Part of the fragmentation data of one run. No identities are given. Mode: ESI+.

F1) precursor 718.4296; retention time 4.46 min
mass = { 83.048,102.090,115.074,116.106,127.074,144.101,158.116,159.120,522.343,540.354,558.363,559.366,560.354,716.459 };
rel = { 165,83,99,138,137,561,999,92,120,164,881,311,72,272 };

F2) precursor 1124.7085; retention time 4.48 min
mass = { 127.075,144.101,158.118,302.194,399.236,560.346,716.459,717.465,718.438,719.443,720.442 };
rel = { 42,526,50,49,46,70,112,43,999,393,100 };

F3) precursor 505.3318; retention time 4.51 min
mass = { 83.048,89.058,102.062,115.074,133.082,153.127,158.118,166.086,345.711,443.293,474.856,489.673,503.347,505.334 };
rel = { 65,68,72,65,71,66,103,49,51,58,49,51,62,999 };

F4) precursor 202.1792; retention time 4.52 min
mass = { 90.056,119.004,133.991,156.177,158.184,160.959,166.098,174.184,184.171,202.182 };
rel = { 84,50,56,93,56,43,60,999,265,935 };

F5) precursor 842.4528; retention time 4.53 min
mass = { 89.060,244.118,245.116,365.190,441.249,584.337,585.341,684.353,685.360,742.437,743.437,744.448,840.439,842.452 };
rel = { 26,55,28,27,38,103,55,28,28,183,74,31,28,999 };

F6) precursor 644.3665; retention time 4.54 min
mass = { 80.055,87.043,89.059,102.066,113.058,124.080,133.085,146.092,155.098,177.110,221.135,244.118,265.161,516.236 };
rel = { 174,231,766,331,614,238,599,408,323,755,175,999,194,189 };

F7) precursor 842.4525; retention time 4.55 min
mass = { 113.058,244.115,357.277,470.279,566.338,584.341,585.347,666.346,684.347,724.421,742.433,743.441,840.433,842.453 };
rel = { 31,46,20,36,20,77,21,24,41,22,125,32,20,999 };

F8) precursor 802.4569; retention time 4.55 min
mass = { 89.059,102.067,113.052,114.064,144.098,177.112,221.140,243.155,244.116,245.117,246.121,289.147,303.168,353.186 };
rel = { 224,122,87,104,131,122,106,234,999,104,126,102,104,87 };

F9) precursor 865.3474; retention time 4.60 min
mass = { 89.058,127.074,133.084,146.085,193.044,215.098,225.187,262.036,385.093,397.263,498.754,629.267,863.513,865.345 };
rel = { 122,98,133,106,135,96,109,122,98,122,101,98,122,999 };

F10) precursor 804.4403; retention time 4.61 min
mass = { 113.059,114.055,127.075,130.086,212.092,214.086,230.100,244.083,244.118,399.235,610.331,628.323,629.334,786.410 };
rel = { 390,90,133,107,190,90,999,130,112,114,169,430,197,146 };

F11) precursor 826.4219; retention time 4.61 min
mass = { 123.077,213.078,214.106,310.165,320.184,445.016,452.112,524.275,647.310,668.293,694.408,726.413,824.443,826.423 };
rel = { 95,138,99,80,78,97,78,101,76,117,80,93,138,999 };

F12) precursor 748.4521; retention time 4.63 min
mass = { 83.048,113.057,114.093,123.080,137.096,144.095,158.121,159.119,193.123,363.214,381.225,590.351,591.351,748.448 };
rel = { 113,105,91,145,119,101,195,92,86,248,97,529,205,999 };

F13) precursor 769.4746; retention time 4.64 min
mass = { 133.048,145.048,163.058,189.160,207.171,230.100,233.188,295.107,421.348,439.351,440.358,457.367,458.367,589.406 };
rel = { 227,66,82,95,74,117,88,70,107,330,172,999,164,72 };

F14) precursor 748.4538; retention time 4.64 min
mass = { 113.059,123.080,127.077,133.086,149.094,158.115,239.125,301.146,307.185,363.218,590.349,591.354,592.351,748.450 };
rel = { 74,168,90,93,61,184,107,50,50,96,460,118,57,999 };

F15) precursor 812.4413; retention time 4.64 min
mass = { 127.072,133.086,144.073,158.116,299.136,476.255,583.339,654.341,654.378,655.358,808.429,809.410,810.414,812.436 };
rel = { 140,154,89,136,119,96,108,157,117,131,94,152,367,999 };

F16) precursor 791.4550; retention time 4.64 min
mass = { 213.072,230.099,231.103,232.107,317.086,374.229,388.200,439.351,585.847,631.354,788.453,788.962,789.466,791.455 };
rel = { 92,114,30,31,57,29,34,33,31,40,44,36,59,999 };

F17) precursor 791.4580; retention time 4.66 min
mass = { 157.099,213.082,230.104,232.102,244.112,441.372,458.374,518.861,594.312,612.338,788.447,788.946,789.457,791.458 };
rel = { 25,28,106,25,25,21,23,30,35,27,28,36,36,999 };

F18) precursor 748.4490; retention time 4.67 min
mass = { 83.048,123.081,127.075,158.118,239.126,247.172,251.168,363.217,381.230,439.357,590.354,591.357,745.391,748.449 };
rel = { 90,270,82,170,99,85,70,208,102,71,587,213,75,999 };

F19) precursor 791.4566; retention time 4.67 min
mass = { 113.059,133.085,144.101,213.072,230.101,231.104,244.115,248.113,335.084,365.225,382.322,388.207,630.335,791.455 };
rel = { 96,66,103,91,256,86,194,67,63,76,58,54,98,999 };

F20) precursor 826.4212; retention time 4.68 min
mass = { 115.073,127.081,230.101,252.084,388.199,439.231,568.312,597.330,598.329,647.341,668.327,669.327,726.404,826.420 };
rel = { 20,22,87,42,22,38,72,44,22,19,141,45,70,999 };

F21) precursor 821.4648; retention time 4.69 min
mass = { 113.058,212.093,230.102,231.104,244.119,246.103,370.183,388.199,568.307,597.320,646.352,647.338,668.322,726.407 };
rel = { 284,124,999,136,83,70,98,329,87,69,87,88,187,96 };

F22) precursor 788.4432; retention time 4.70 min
mass = { 113.058,123.078,127.075,130.085,137.095,230.101,231.105,233.152,244.116,594.324,595.329,612.340,613.346,630.348 };
rel = { 182,76,42,48,42,999,95,51,56,109,54,119,43,65 };

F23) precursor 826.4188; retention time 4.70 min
mass = { 113.057,230.101,252.080,258.130,389.188,439.232,568.311,597.315,597.357,668.327,726.419,727.413,824.456,826.420 };
rel = { 27,120,24,43,23,76,112,43,28,174,71,26,32,999 };

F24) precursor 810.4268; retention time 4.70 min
mass = { 230.100,309.167,405.226,423.232,552.321,566.255,634.322,635.323,652.327,653.338,710.406,711.417,808.413,810.424 };
rel = { 49,35,39,34,36,27,35,31,78,41,37,51,48,999 };

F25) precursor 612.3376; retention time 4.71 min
mass = { 87.043,113.059,123.077,124.083,149.083,205.108,212.088,230.102,231.105,233.150,518.701,594.330,610.326,612.340 };
rel = { 76,274,135,78,64,59,219,999,124,108,58,117,54,65 };

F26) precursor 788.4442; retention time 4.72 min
mass = { 113.057,123.079,127.073,130.084,212.091,230.101,231.106,233.154,594.329,612.337,630.351 };
rel = { 231,83,60,66,52,999,142,62,116,102,90 };

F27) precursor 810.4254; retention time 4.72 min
mass = { 113.055,230.103,231.106,233.151,252.082,371.260,405.217,423.232,504.273,566.245,652.329,710.410,808.408,810.427 };
rel = { 41,69,54,29,31,65,29,29,25,27,89,58,95,999 };

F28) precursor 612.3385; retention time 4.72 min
mass = { 113.058,123.078,130.084,145.092,146.090,230.103,230.148,231.103,309.193,364.231,382.191,581.231,594.320,609.250 };
rel = { 366,261,70,66,81,999,65,110,76,70,71,78,173,76 };

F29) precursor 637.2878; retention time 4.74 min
mass = { 89.058,214.149,227.114,242.138,273.158,301.153,302.158,317.146,328.140,373.269,429.163,431.184,432.182,637.286 };
rel = { 68,64,64,75,68,598,136,77,72,72,226,100,64,999 };

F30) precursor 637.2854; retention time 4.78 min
mass = { 227.116,257.129,273.157,285.123,299.140,301.152,302.161,303.137,429.162,430.174,431.181,432.181,634.259,637.287 };
rel = { 114,114,124,141,162,999,297,119,140,155,164,142,165,990 };

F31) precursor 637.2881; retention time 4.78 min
mass = { 133.086,179.117,214.147,257.132,273.160,287.136,301.153,302.153,303.126,429.167,431.179,634.255,635.256,637.286 };
rel = { 67,51,48,47,66,50,525,77,56,148,110,112,105,999 };

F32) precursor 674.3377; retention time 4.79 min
mass = { 89.059,113.058,123.078,127.074,158.081,177.109,213.074,214.074,240.083,258.094,265.162,331.102,373.970,671.273 };
rel = { 141,155,107,80,215,91,999,128,84,307,79,62,77,100 };

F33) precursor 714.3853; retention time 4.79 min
mass = { 83.047,102.090,127.075,144.101,158.117,464.215,465.222,466.231,558.365,559.368,589.301,590.303,711.392,714.387 };
rel = { 172,85,116,510,999,349,107,76,623,123,321,136,83,277 };

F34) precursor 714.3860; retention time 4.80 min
mass = { 83.047,115.074,116.103,127.073,144.100,158.116,464.220,465.224,558.366,559.364,589.300,590.307,711.399,714.388 };
rel = { 116,129,135,132,619,999,361,190,564,133,299,157,101,165 };

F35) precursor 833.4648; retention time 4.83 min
mass = { 113.060,144.100,158.077,175.058,213.077,221.131,258.093,259.088,359.094,377.102,641.233,716.436,831.378,833.469 };
rel = { 64,44,41,82,55,34,102,47,39,56,34,34,36,999 };

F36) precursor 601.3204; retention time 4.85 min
mass = { 113.056,117.057,124.078,133.086,139.072,212.104,229.132,243.148,272.150,289.156,509.819,540.261,599.261,601.320 };
rel = { 41,34,39,36,38,34,90,57,36,182,33,40,57,999 };

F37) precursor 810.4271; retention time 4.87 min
mass = { 97.026,127.036,145.046,157.048,175.058,176.064,337.116,423.231,552.317,581.334,634.317,652.334,808.408,810.425 };
rel = { 77,101,44,169,859,69,175,59,62,48,45,149,66,999 };

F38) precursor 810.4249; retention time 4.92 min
mass = { 230.102,252.079,309.165,405.222,423.235,538.261,552.314,581.328,634.319,652.328,653.332,689.211,710.409,810.427 };
rel = { 32,25,28,31,34,26,53,28,38,109,34,30,38,999 };

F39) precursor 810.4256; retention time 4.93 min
mass = { 230.101,252.085,309.165,405.220,423.236,476.265,538.268,552.310,634.301,652.329,653.336,689.204,710.422,810.427 };
rel = { 25,26,12,28,27,21,15,43,11,73,17,14,21,999 };

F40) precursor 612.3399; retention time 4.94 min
mass = { 89.060,95.046,113.058,123.079,188.149,230.101,231.106,289.178,441.359,523.284,551.278,571.872,609.251,610.239 };
rel = { 131,104,211,329,102,999,115,111,174,115,126,102,163,139 };

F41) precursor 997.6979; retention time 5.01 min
mass = { 201.164,215.173,373.272,391.279,392.291,409.345,421.344,439.359,440.361,441.372,457.368,458.370,589.413,607.424 };
rel = { 117,109,105,431,112,105,252,999,177,168,869,428,146,287 };

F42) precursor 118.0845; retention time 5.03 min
mass = { 116.695,117.069,118.085 };
rel = { 54,102,999 };

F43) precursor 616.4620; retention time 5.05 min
mass = { 175.110,177.109,243.939,245.935,248.918,267.936,268.922,290.925,311.947,321.146,331.957,373.964,393.967,413.980 };
rel = { 366,405,561,999,398,522,457,359,405,464,424,646,392,783 };

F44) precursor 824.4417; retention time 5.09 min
mass = { 244.118,286.161,377.112,423.240,566.332,581.318,667.348,701.365,724.426,725.427,726.439,821.478,822.420,824.442 };
rel = { 59,40,43,51,70,57,46,45,321,120,36,36,36,999 };

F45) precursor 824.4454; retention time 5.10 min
mass = { 177.113,216.137,244.075,244.094,355.265,391.277,423.232,432.074,566.341,671.833,724.420,725.422,745.392,824.439 };
rel = { 63,42,44,61,42,41,49,43,49,43,143,65,44,999 };

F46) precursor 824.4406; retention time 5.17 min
mass = { 83.048,266.097,309.164,405.221,423.227,548.312,552.271,566.331,567.340,648.342,666.342,724.428,725.431,824.442 };
rel = { 23,29,44,18,19,16,25,123,31,16,30,164,46,999 };

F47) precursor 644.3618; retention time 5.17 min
mass = { 95.048,113.057,132.066,144.101,244.117,245.120,343.128,629.360,641.292 };
rel = { 51,467,43,49,999,104,144,59,60 };

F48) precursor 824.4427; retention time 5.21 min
mass = { 244.118,291.154,389.266,423.247,452.265,549.329,566.329,567.326,604.340,666.355,706.419,724.423,725.440,824.442 };
rel = { 47,30,34,33,42,42,187,36,31,35,36,151,87,999 };

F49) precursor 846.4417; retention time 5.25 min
mass = { 119.084,120.086,129.052,135.080,281.137,415.211,416.214,417.210,432.236,433.243,437.192,438.191 };
rel = { 542,46,52,265,124,999,309,46,324,77,339,46 };

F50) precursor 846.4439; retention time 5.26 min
mass = { 119.084,120.087,135.079,147.064,281.138,415.211,416.213,417.222,432.237,433.239,437.193 };
rel = { 377,41,156,41,91,999,208,45,340,89,229 };

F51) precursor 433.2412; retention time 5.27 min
mass = { 107.084,119.085,120.088,135.078,281.141,405.167,406.164,415.212,416.208 };
rel = { 48,999,128,451,145,48,42,274,105 };

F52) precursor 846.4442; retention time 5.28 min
mass = { 119.084,120.087,135.078,147.067,272.146,274.121,281.142,282.138,415.215,416.217,417.219,432.238,433.242,437.192 };
rel = { 685,135,406,70,73,116,139,64,999,256,88,381,139,453 };

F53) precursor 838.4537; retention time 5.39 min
mass = { 177.110,209.091,241.113,280.115,358.183,405.267,581.330,587.010,648.628,653.992,662.345,680.359,739.963,838.458 };
rel = { 61,66,66,72,95,61,61,70,65,72,84,112,93,999 };

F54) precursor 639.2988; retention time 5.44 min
mass = { 79.056,131.084,199.148,200.144,325.266,399.212,459.240,490.277,519.265,559.275,560.273,579.276,580.282,639.303 };
rel = { 125,148,226,123,93,108,108,89,221,91,86,199,133,999 };

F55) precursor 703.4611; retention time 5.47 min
mass = { 131.083,143.082,159.118,225.163,247.167,285.223,286.232,316.281,337.253,355.264,356.265,357.276,373.273,374.276 };
rel = { 51,56,85,79,60,48,52,49,141,999,268,92,896,231 };

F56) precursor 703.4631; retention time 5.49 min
mass = { 127.074,183.116,225.160,247.167,337.248,345.215,355.263,356.266,357.141,357.273,371.159,373.273,374.274,645.323 };
rel = { 96,102,126,88,391,87,999,287,106,151,93,745,231,106 };

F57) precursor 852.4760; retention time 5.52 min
mass = { 114.061,130.075,247.802,271.125,272.146,294.131,310.127,312.133,408.188,518.307,673.458,694.330,694.388,852.475 };
rel = { 59,63,59,63,231,127,63,113,63,66,61,68,131,999 };

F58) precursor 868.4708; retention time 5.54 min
mass = { 113.059,177.117,211.152,272.147,273.150,294.132,381.191,710.368,727.332,751.361,809.378,865.449,866.010,868.469 };
rel = { 65,49,63,216,57,54,47,127,54,56,80,61,61,999 };

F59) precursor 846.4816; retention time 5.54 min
mass = { 95.046,113.059,133.084,166.085,186.106,226.103,235.147,272.148,273.150,430.233,656.046,688.389,689.400,713.320 };
rel = { 90,424,103,70,86,75,73,999,309,75,119,68,103,77 };

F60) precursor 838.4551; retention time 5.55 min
mass = { 168.065,280.115,298.124,309.164,405.220,423.234,504.289,566.297,618.364,622.322,662.351,680.366,681.362,838.457 };
rel = { 14,46,20,20,16,20,57,42,46,14,14,46,48,999 };

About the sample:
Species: Homo sapiens
Mass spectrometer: maXis impact HD
Preparation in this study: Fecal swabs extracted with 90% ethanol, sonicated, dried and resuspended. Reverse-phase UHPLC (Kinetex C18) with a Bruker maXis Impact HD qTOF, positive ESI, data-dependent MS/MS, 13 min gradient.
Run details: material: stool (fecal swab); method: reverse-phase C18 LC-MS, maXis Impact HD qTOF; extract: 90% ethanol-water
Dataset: American Gut Phase 1 - Metabolomics
Tags: human, stool, fecal, metabolome
Accession: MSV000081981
